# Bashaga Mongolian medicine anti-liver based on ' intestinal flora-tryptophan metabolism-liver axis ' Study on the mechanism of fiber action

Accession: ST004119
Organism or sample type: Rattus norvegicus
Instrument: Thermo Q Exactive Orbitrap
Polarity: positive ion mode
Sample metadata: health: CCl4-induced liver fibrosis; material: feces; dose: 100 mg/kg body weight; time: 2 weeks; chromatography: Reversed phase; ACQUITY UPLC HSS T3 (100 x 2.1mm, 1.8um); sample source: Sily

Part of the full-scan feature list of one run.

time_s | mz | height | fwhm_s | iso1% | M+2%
187 | 281.1860 | 7.3e5 | 13 | - | -
187 | 339.1915 | 7.1e5 | 13 | - | -
187 | 178.9908 | 5.5e5 | 45 | - | -
187 | 130.0654 | 5.2e5 | 13 | - | -
187 | 216.1233 | 5.1e5 | 9 | - | -
187 | 200.0556 | 4.3e5 | 9 | - | -
187 | 222.1491 | 4.1e5 | 15 | - | -
187 | 264.1594 | 4.0e5 | 15 | - | -
187 | 183.0766 | 3.3e5 | 28 | - | -
187 | 256.1372 | 3.2e5 | 13 | - | -
187 | 156.1021 | 3.1e5 | 25 | - | -
187 | 113.9600 | 3.1e5 | 34 | - | -
187 | 291.1337 | 3.0e5 | 17 | - | -
187 | 391.1863 | 2.9e5 | 24 | - | -
187 | 296.1969 | 2.7e5 | 13 | - | -
187 | 348.1918 | 2.5e5 | 17 | - | -
187 | 166.9832 | 2.3e5 | 26 | - | -
187 | 154.9837 | 2.0e5 | 28 | - | -
187 | 330.2022 | 1.6e5 | 11 | - | -
189 | 305.1708 | 1.7e6 | 13 | - | -
189 | 171.9930 | 1.4e6 | 45 | - | -
189 | 190.0500 | 1.2e6 | 9 | - | -
189 | 148.0395 | 6.4e5 | 11 | - | -
189 | 261.1445 | 6.2e5 | 11 | - | -
189 | 555.3180 | 4.6e5 | 9 | - | -
189 | 183.1018 | 4.3e5 | 13 | - | -
189 | 235.1440 | 3.9e5 | 21 | - | -
189 | 301.1507 | 3.7e5 | 9 | - | -
189 | 233.1285 | 3.7e5 | 15 | - | -
189 | 344.1814 | 3.5e5 | 25 | - | -
189 | 381.2270 | 2.8e5 | 19 | - | -
189 | 305.1496 | 2.8e5 | 26 | - | -
189 | 252.1595 | 2.5e5 | 15 | - | -
189 | 368.2176 | 2.3e5 | 11 | - | -
189 | 509.2725 | 2.1e5 | 9 | - | -
189 | 282.9104 | 1.6e5 | 15 | - | -
191 | 205.0973 | 2.3e6 | 9 | - | -
191 | 385.1758 | 2.1e6 | 9 | - | -
191 | 297.1810 | 1.7e6 | 9 | - | -
191 | 319.1654 | 1.5e6 | 11 | - | -
191 | 335.1602 | 9.9e5 | 13 | - | -
191 | 230.0482 | 9.7e5 | 9 | - | -
191 | 146.0602 | 9.7e5 | 9 | - | -
191 | 281.0221 | 7.8e5 | 6 | - | -
191 | 383.1814 | 6.7e5 | 6 | - | -
191 | 345.1809 | 6.3e5 | 6 | - | -
191 | 245.1607 | 5.9e5 | 9 | - | -
191 | 311.1963 | 4.9e5 | 19 | - | -
191 | 198.1126 | 4.2e5 | 32 | - | -
191 | 285.1082 | 3.8e5 | 9 | - | -
191 | 311.1058 | 3.8e5 | 6 | - | -
191 | 337.1396 | 3.2e5 | 23 | - | -
191 | 285.1809 | 3.0e5 | 19 | - | -
191 | 174.9536 | 2.4e5 | 30 | - | -
191 | 288.1806 | 2.2e5 | 13 | - | -
191 | 155.9873 | 2.2e5 | 45 | - | -
191 | 351.1915 | 2.1e5 | 13 | - | -
191 | 287.1391 | 2.0e5 | 17 | - | -
191 | 303.1342 | 1.9e5 | 17 | - | -
191 | 154.9967 | 1.8e5 | 15 | - | -
191 | 113.9608 | 1.6e5 | 17 | - | -
193 | 220.1545 | 1.9e6 | 11 | - | -
193 | 309.1809 | 1.8e6 | 13 | - | -
193 | 234.1238 | 1.5e6 | 9 | - | -
193 | 248.1493 | 1.3e6 | 9 | - | -
193 | 295.1151 | 1.0e6 | 9 | - | -
193 | 260.1031 | 8.5e5 | 6 | - | -
193 | 190.1340 | 8.2e5 | 6 | - | -
193 | 134.0966 | 8.1e5 | 9 | - | -
193 | 457.1966 | 4.3e5 | 9 | - | -
193 | 321.1809 | 3.9e5 | 11 | - | -
193 | 273.1806 | 3.7e5 | 9 | - | -
193 | 280.0818 | 2.9e5 | 9 | - | -
195 | 249.1598 | 7.6e5 | 13 | - | -
195 | 266.1749 | 5.2e5 | 13 | - | -
195 | 307.1653 | 3.7e5 | 17 | - | -
195 | 188.1647 | 1.7e5 | 9 | - | -
197 | 245.1860 | 2.1e6 | 13 | - | -
197 | 332.6762 | 1.7e6 | 8 | 52 | -
197 | 286.1438 | 1.2e6 | 8 | - | -
197 | 349.1755 | 7.7e5 | 11 | - | -
197 | 308.2430 | 7.4e5 | 15 | - | -
197 | 161.1074 | 6.3e5 | 9 | - | -
197 | 247.1077 | 6.2e5 | 11 | - | -
197 | 285.1233 | 5.3e5 | 11 | - | -
197 | 324.1914 | 4.6e5 | 13 | - | -
197 | 277.1561 | 4.5e5 | 19 | - | -
197 | 498.2809 | 4.1e5 | 15 | - | -
197 | 321.1446 | 3.8e5 | 26 | - | -
197 | 277.1184 | 3.8e5 | 15 | - | -
197 | 308.1856 | 2.4e5 | 11 | - | -
197 | 328.2229 | 2.2e5 | 15 | - | -
199 | 302.1963 | 1.6e6 | 11 | - | -
199 | 377.1455 | 1.5e6 | 8 | - | -
199 | 315.1680 | 5.7e5 | 19 | - | -
199 | 349.2648 | 4.9e5 | 8 | - | -
199 | 247.1440 | 4.4e5 | 11 | - | -
199 | 304.2117 | 2.7e5 | 8 | - | -
202 | 307.9852 | 2.3e6 | 8 | - | -
202 | 461.2281 | 2.2e6 | 11 | - | -
202 | 134.0602 | 1.3e6 | 11 | - | -
202 | 230.0424 | 1.3e6 | 6 | - | -
202 | 344.0328 | 1.2e6 | 9 | - | -
202 | 349.0117 | 1.2e6 | 6 | - | -
202 | 476.3068 | 1.2e6 | 9 | - | -
202 | 161.0473 | 1.0e6 | 6 | - | -
202 | 164.0706 | 1.0e6 | 8 | - | -
202 | 194.1177 | 9.8e5 | 8 | - | -
202 | 405.8064 | 8.8e5 | 8 | - | -
202 | 462.3487 | 8.2e5 | 9 | 91 | -
202 | 248.1394 | 7.8e5 | 6 | - | -
202 | 432.2805 | 7.6e5 | 8 | - | -
202 | 346.2627 | 6.9e5 | 9 | - | -
202 | 107.0734 | 6.8e5 | 6 | - | -
202 | 306.1813 | 6.1e5 | 8 | - | -
202 | 144.0445 | 5.8e5 | 6 | - | -
202 | 262.1187 | 5.8e5 | 11 | - | -
202 | 283.2013 | 5.1e5 | 9 | - | -
202 | 251.1752 | 4.8e5 | 15 | - | -
202 | 273.0617 | 4.2e5 | 9 | - | -
202 | 342.2025 | 3.9e5 | 8 | - | -
202 | 330.2386 | 3.8e5 | 8 | - | -
202 | 355.2228 | 3.7e5 | 15 | - | -
202 | 289.1182 | 3.7e5 | 11 | - | -
202 | 308.1313 | 3.6e5 | 8 | - | -
202 | 338.2072 | 3.5e5 | 34 | - | -
202 | 313.1625 | 3.2e5 | 11 | - | -
202 | 302.2073 | 3.1e5 | 26 | - | -
202 | 311.1469 | 3.1e5 | 9 | - | -
202 | 105.0704 | 3.0e5 | 6 | - | -
202 | 482.2863 | 2.6e5 | 23 | - | -
202 | 345.1444 | 2.4e5 | 13 | - | -
202 | 261.1234 | 2.3e5 | 24 | - | -
202 | 154.9969 | 2.3e5 | 23 | - | -
202 | 113.9682 | 2.1e5 | 21 | - | -
202 | 430.2995 | 2.0e5 | 13 | - | -
202 | 366.2022 | 1.8e5 | 28 | - | -
204 | 152.9950 | 2.1e6 | 45 | - | -
204 | 165.9830 | 1.9e6 | 62 | - | -
204 | 138.0551 | 1.8e6 | 9 | - | -
204 | 110.5221 | 1.7e6 | 56 | - | -
204 | 114.0917 | 1.3e6 | 11 | - | -
204 | 109.0228 | 1.2e6 | 73 | - | -
204 | 279.1703 | 1.1e6 | 11 | - | -
204 | 459.2124 | 1.0e6 | 11 | - | -
204 | 520.2809 | 9.8e5 | 6 | - | -
204 | 520.3328 | 9.7e5 | 6 | - | -
204 | 158.0965 | 8.5e5 | 9 | - | -
204 | 225.1485 | 8.2e5 | 11 | - | -
204 | 322.2013 | 7.7e5 | 9 | - | -
204 | 172.9565 | 6.7e5 | 38 | - | -
204 | 155.9907 | 6.6e5 | 43 | - | -
204 | 214.0863 | 6.0e5 | 9 | - | -
204 | 195.9935 | 5.9e5 | 21 | - | -
204 | 575.4322 | 5.9e5 | 9 | - | -
204 | 375.1915 | 5.8e5 | 9 | - | -
204 | 248.1646 | 5.3e5 | 9 | - | -
204 | 384.2918 | 5.2e5 | 6 | - | -
204 | 148.0394 | 4.8e5 | 13 | - | -
204 | 323.1965 | 4.6e5 | 11 | - | -
204 | 153.9934 | 4.1e5 | 62 | - | -
204 | 167.9986 | 3.8e5 | 38 | - | -
204 | 421.9866 | 3.8e5 | 9 | - | -
204 | 243.1583 | 3.7e5 | 17 | - | -
204 | 236.1646 | 3.2e5 | 13 | - | -
204 | 289.1544 | 3.2e5 | 17 | - | -
204 | 336.1914 | 2.4e5 | 9 | - | -
204 | 288.1705 | 2.4e5 | 11 | - | -
204 | 137.9875 | 2.3e5 | 38 | - | -
204 | 335.1966 | 2.0e5 | 17 | - | -
204 | 125.0600 | 1.9e5 | 39 | - | -
204 | 304.1655 | 1.6e5 | 11 | - | -
206 | 564.3588 | 8.1e5 | 6 | - | -
206 | 207.1381 | 7.7e5 | 11 | - | -
206 | 161.1326 | 5.3e5 | 9 | - | -
206 | 166.9908 | 5.3e5 | 53 | - | -
206 | 344.2542 | 4.1e5 | 9 | - | -
206 | 199.9880 | 3.6e5 | 71 | - | -
206 | 178.0499 | 3.5e5 | 23 | - | -
206 | 167.9820 | 2.6e5 | 34 | - | -
206 | 405.2245 | 1.7e5 | 11 | - | -
206 | 143.9810 | 1.7e5 | 21 | - | -
208 | 475.3248 | 2.0e6 | 9 | 24 | -
208 | 243.1227 | 9.2e5 | 11 | - | -
208 | 392.2178 | 6.3e5 | 11 | - | -
208 | 222.0761 | 5.6e5 | 15 | - | -
208 | 232.1907 | 5.5e5 | 9 | - | -
208 | 174.0551 | 4.2e5 | 11 | - | -
208 | 227.1754 | 4.1e5 | 24 | - | -
208 | 283.1154 | 4.0e5 | 11 | - | -
208 | 520.4470 | 3.3e5 | 15 | - | -
208 | 366.2849 | 3.3e5 | 13 | - | -
210 | 411.2850 | 1.3e6 | 23 | - | -
210 | 267.1205 | 9.8e5 | 11 | - | -
210 | 466.2913 | 5.2e5 | 24 | - | -
210 | 637.2854 | 4.8e5 | 11 | - | -
210 | 229.1434 | 4.0e5 | 34 | - | -
210 | 363.1549 | 2.9e5 | 9 | - | -
210 | 269.1370 | 2.6e5 | 21 | - | -
212 | 118.0654 | 2.0e6 | 15 | - | -
212 | 181.1223 | 1.4e6 | 9 | - | -
212 | 462.2879 | 1.4e6 | 9 | - | -
212 | 177.1274 | 1.3e6 | 9 | - | -
212 | 144.1747 | 1.2e6 | 6 | - | -
212 | 251.1640 | 1.2e6 | 13 | - | -
212 | 269.1746 | 1.0e6 | 21 | - | -
212 | 299.0575 | 8.0e5 | 9 | - | -
212 | 250.1800 | 7.0e5 | 11 | - | -
212 | 149.1326 | 6.9e5 | 9 | - | -
212 | 197.0809 | 6.2e5 | 13 | - | -
212 | 150.0584 | 6.2e5 | 9 | - | -
212 | 673.2870 | 6.1e5 | 17 | - | -
212 | 484.3017 | 6.0e5 | 17 | - | -
212 | 225.1232 | 4.8e5 | 6 | - | -
212 | 254.0479 | 4.2e5 | 11 | - | -
212 | 150.0268 | 4.0e5 | 11 | - | -
212 | 667.2961 | 3.2e5 | 13 | - | -
212 | 414.3047 | 2.8e5 | 17 | - | -
212 | 368.2429 | 1.7e5 | 11 | - | -
217 | 340.5938 | 1.8e6 | 6 | - | -
217 | 133.1013 | 1.7e6 | 19 | - | -
217 | 480.3031 | 1.4e6 | 6 | - | -
217 | 611.3429 | 1.2e6 | 9 | - | -
217 | 147.1169 | 7.9e5 | 32 | - | -
217 | 179.1067 | 7.4e5 | 26 | - | -
217 | 566.9287 | 7.0e5 | 13 | - | -
217 | 324.0891 | 6.4e5 | 11 | - | -
217 | 536.8448 | 5.9e5 | 6 | - | -
217 | 221.0808 | 5.2e5 | 13 | - | -
217 | 151.1118 | 5.1e5 | 58 | - | -
217 | 227.1640 | 4.7e5 | 13 | - | -
217 | 191.0702 | 4.7e5 | 28 | - | -
217 | 161.0961 | 4.2e5 | 49 | - | -
217 | 315.1225 | 3.4e5 | 17 | - | -
217 | 419.1705 | 3.3e5 | 9 | - | -
217 | 117.0702 | 2.7e5 | 28 | - | -
217 | 223.0967 | 2.7e5 | 36 | - | -
217 | 139.0179 | 2.0e5 | 9 | - | -
219 | 211.1328 | 2.3e6 | 13 | - | -
219 | 163.1482 | 3.1e5 | 17 | - | -
221 | 450.2959 | 8.6e5 | 11 | - | -
223 | 221.1536 | 2.0e6 | 19 | - | -
223 | 394.2795 | 1.9e6 | 21 | - | -
223 | 191.0815 | 1.9e6 | 9 | - | -
223 | 205.1588 | 1.7e6 | 11 | - | -
223 | 187.1482 | 1.5e6 | 11 | - | -
223 | 119.0858 | 1.5e6 | 13 | - | -
223 | 231.1380 | 1.2e6 | 13 | - | -
223 | 652.3053 | 1.0e6 | 15 | - | -
223 | 380.1152 | 8.2e5 | 9 | - | -
223 | 249.0757 | 7.6e5 | 13 | - | -
223 | 161.1326 | 6.8e5 | 17 | - | -
223 | 209.1536 | 6.5e5 | 23 | - | -
223 | 174.1854 | 6.5e5 | 9 | - | -
223 | 346.2585 | 6.5e5 | 13 | - | -
223 | 175.1482 | 5.7e5 | 43 | - | -
223 | 177.1638 | 5.6e5 | 24 | - | -
223 | 275.0548 | 5.6e5 | 9 | - | -
223 | 115.0756 | 5.3e5 | 9 | - | -
223 | 158.1905 | 5.3e5 | 13 | - | -
223 | 185.1326 | 5.0e5 | 45 | - | -
223 | 532.2686 | 4.8e5 | 13 | - | -
223 | 271.0963 | 4.4e5 | 13 | - | -
223 | 446.2946 | 4.0e5 | 11 | - | -
223 | 293.1856 | 3.9e5 | 23 | - | -
223 | 390.2849 | 3.6e5 | 9 | - | -
223 | 330.2636 | 3.5e5 | 17 | - | -
223 | 115.0545 | 2.6e5 | 30 | - | -
223 | 281.1382 | 2.6e5 | 19 | - | -
225 | 379.2953 | 2.2e6 | 11 | - | -
225 | 175.0754 | 1.9e6 | 11 | - | -
225 | 234.2063 | 1.7e6 | 9 | - | -
225 | 171.0385 | 1.6e6 | 9 | - | -
225 | 303.1703 | 1.3e6 | 11 | - | -
225 | 145.1012 | 1.3e6 | 19 | - | -
225 | 331.1177 | 1.1e6 | 13 | - | -
225 | 131.0857 | 9.9e5 | 17 | - | -
225 | 415.3184 | 9.5e5 | 30 | - | -
225 | 591.3171 | 9.5e5 | 11 | - | -
225 | 237.1484 | 9.0e5 | 39 | - | -
225 | 278.2325 | 8.6e5 | 9 | - | -
225 | 416.3370 | 8.4e5 | 9 | - | -
225 | 253.1434 | 7.9e5 | 15 | - | -
225 | 205.0860 | 7.3e5 | 17 | - | -
225 | 235.1328 | 7.3e5 | 15 | - | -
225 | 241.1797 | 7.1e5 | 21 | - | -
225 | 349.2583 | 6.8e5 | 15 | - | -
225 | 365.1959 | 6.7e5 | 13 | - | -
225 | 361.1645 | 6.3e5 | 11 | - | -
225 | 116.1073 | 6.1e5 | 9 | - | -
225 | 138.9954 | 5.7e5 | 100 | - | -
225 | 625.3590 | 5.4e5 | 13 | - | -
225 | 521.3948 | 5.2e5 | 13 | - | -
225 | 385.2209 | 5.1e5 | 15 | - | -
225 | 265.1433 | 5.1e5 | 21 | - | -
225 | 255.1590 | 4.8e5 | 17 | - | -
225 | 363.2164 | 4.5e5 | 30 | - | -
225 | 329.2110 | 4.0e5 | 34 | - | -
225 | 347.1127 | 4.0e5 | 15 | - | -
225 | 435.2860 | 4.0e5 | 11 | - | -
225 | 297.1689 | 3.8e5 | 41 | - | -
225 | 189.1274 | 3.0e5 | 23 | - | -
225 | 299.1841 | 3.0e5 | 17 | - | -
225 | 122.0603 | 2.7e5 | 11 | - | -
225 | 191.1431 | 2.6e5 | 99 | - | -
225 | 153.0110 | 2.5e5 | 45 | - | -
227 | 398.3095 | 2.4e6 | 11 | - | -
227 | 291.1953 | 1.6e6 | 26 | 25 | -
227 | 389.1593 | 1.2e6 | 9 | - | -
227 | 196.0169 | 1.1e6 | 62 | - | -
227 | 331.2477 | 1.1e6 | 13 | - | -
227 | 327.2317 | 1.0e6 | 11 | - | -
227 | 313.2371 | 1.0e6 | 15 | - | -
227 | 345.2425 | 8.9e5 | 11 | - | -
227 | 149.0598 | 8.8e5 | 13 | - | -
227 | 128.0497 | 7.6e5 | 13 | - | -
227 | 351.2163 | 7.4e5 | 58 | - | -
227 | 323.1967 | 6.8e5 | 9 | - | -
227 | 279.1589 | 6.7e5 | 73 | - | -
227 | 371.1489 | 6.6e5 | 11 | - | -
227 | 371.2411 | 6.5e5 | 15 | - | -
227 | 335.1853 | 6.1e5 | 9 | - | -
227 | 383.2045 | 5.8e5 | 13 | - | -
227 | 289.1797 | 5.5e5 | 17 | - | -
227 | 448.2796 | 5.4e5 | 13 | - | -
227 | 208.0970 | 5.0e5 | 11 | - | -
227 | 175.1118 | 4.2e5 | 41 | - | -
227 | 133.0649 | 4.2e5 | 30 | - | -
227 | 135.0805 | 4.2e5 | 41 | - | -
227 | 167.1067 | 3.9e5 | 62 | - | -
227 | 111.9848 | 3.7e5 | 24 | - | -
227 | 371.1123 | 3.6e5 | 13 | - | -
227 | 123.0807 | 3.6e5 | 32 | - | -
227 | 384.2375 | 2.8e5 | 13 | - | -
227 | 345.2273 | 2.6e5 | 11 | - | -
227 | 285.1847 | 2.3e5 | 15 | - | -
229 | 309.2059 | 2.4e6 | 17 | 19 | -
229 | 426.0633 | 1.5e6 | 9 | - | -
229 | 295.2266 | 1.4e6 | 60 | 21 | 27
229 | 182.0813 | 7.9e5 | 13 | - | -
229 | 168.1020 | 7.7e5 | 11 | - | -
229 | 136.0758 | 6.5e5 | 17 | - | -
229 | 177.0547 | 6.0e5 | 28 | - | -
229 | 273.1674 | 5.8e5 | 11 | - | -
229 | 530.3147 | 4.9e5 | 11 | - | -
229 | 432.2958 | 4.6e5 | 9 | - | -
229 | 137.0962 | 4.1e5 | 45 | - | -
229 | 223.1329 | 3.9e5 | 41 | - | -
229 | 195.1016 | 2.9e5 | 19 | - | -
229 | 255.2107 | 2.9e5 | 28 | - | -
229 | 157.1012 | 2.7e5 | 30 | - | -
229 | 305.1750 | 2.7e5 | 34 | - | -
229 | 407.2042 | 2.7e5 | 17 | - | -
229 | 107.0496 | 2.4e5 | 28 | - | -
229 | 155.1066 | 2.2e5 | 56 | - | -
231 | 439.3169 | 2.3e6 | 13 | 25 | -
231 | 369.2251 | 2.0e6 | 15 | 17 | -
231 | 197.0809 | 1.7e6 | 9 | - | -
231 | 655.3223 | 1.6e6 | 6 | - | -
231 | 341.1020 | 1.6e6 | 17 | - | -
231 | 349.2373 | 1.6e6 | 34 | 26 | -
231 | 359.1489 | 1.4e6 | 9 | - | -
231 | 363.3003 | 1.4e6 | 6 | - | -
231 | 134.0602 | 1.1e6 | 6 | - | -
231 | 677.3034 | 1.1e6 | 6 | - | -
231 | 472.2438 | 1.0e6 | 15 | - | -
231 | 151.0755 | 1.0e6 | 11 | - | -
231 | 445.2947 | 9.6e5 | 60 | - | -
231 | 421.2581 | 8.9e5 | 21 | - | -
231 | 251.1277 | 8.1e5 | 11 | - | -
231 | 453.2972 | 7.6e5 | 13 | - | -
231 | 225.1122 | 6.9e5 | 36 | - | -
231 | 319.1650 | 6.4e5 | 9 | - | -
231 | 317.2110 | 6.3e5 | 32 | - | -
231 | 627.3382 | 6.0e5 | 11 | - | -
231 | 281.1745 | 5.9e5 | 30 | - | -
231 | 463.3044 | 5.8e5 | 60 | - | -
231 | 207.1016 | 5.7e5 | 32 | - | -
231 | 413.2511 | 5.5e5 | 17 | - | -
231 | 294.2144 | 5.5e5 | 21 | - | -
231 | 123.0443 | 5.4e5 | 13 | - | -
231 | 325.2006 | 5.3e5 | 36 | - | -
231 | 245.1535 | 4.7e5 | 32 | - | -
231 | 443.2790 | 4.5e5 | 69 | - | -
231 | 299.2004 | 4.4e5 | 30 | - | -
231 | 581.3659 | 4.4e5 | 24 | - | -
231 | 355.2477 | 4.4e5 | 24 | - | -
231 | 189.0910 | 4.2e5 | 26 | - | -
231 | 205.1224 | 4.2e5 | 49 | - | -
231 | 367.2263 | 3.9e5 | 15 | - | -
231 | 247.1328 | 3.8e5 | 24 | - | -
231 | 415.2471 | 3.5e5 | 30 | - | -
231 | 177.0910 | 3.4e5 | 39 | - | -
231 | 261.1484 | 3.4e5 | 56 | - | -
231 | 409.2721 | 3.2e5 | 84 | - | -
231 | 436.2686 | 3.2e5 | 11 | - | -
231 | 273.2212 | 3.1e5 | 21 | - | -
231 | 427.2310 | 3.0e5 | 13 | - | -
231 | 357.2057 | 2.9e5 | 24 | - | -
231 | 165.1275 | 2.9e5 | 28 | - | -
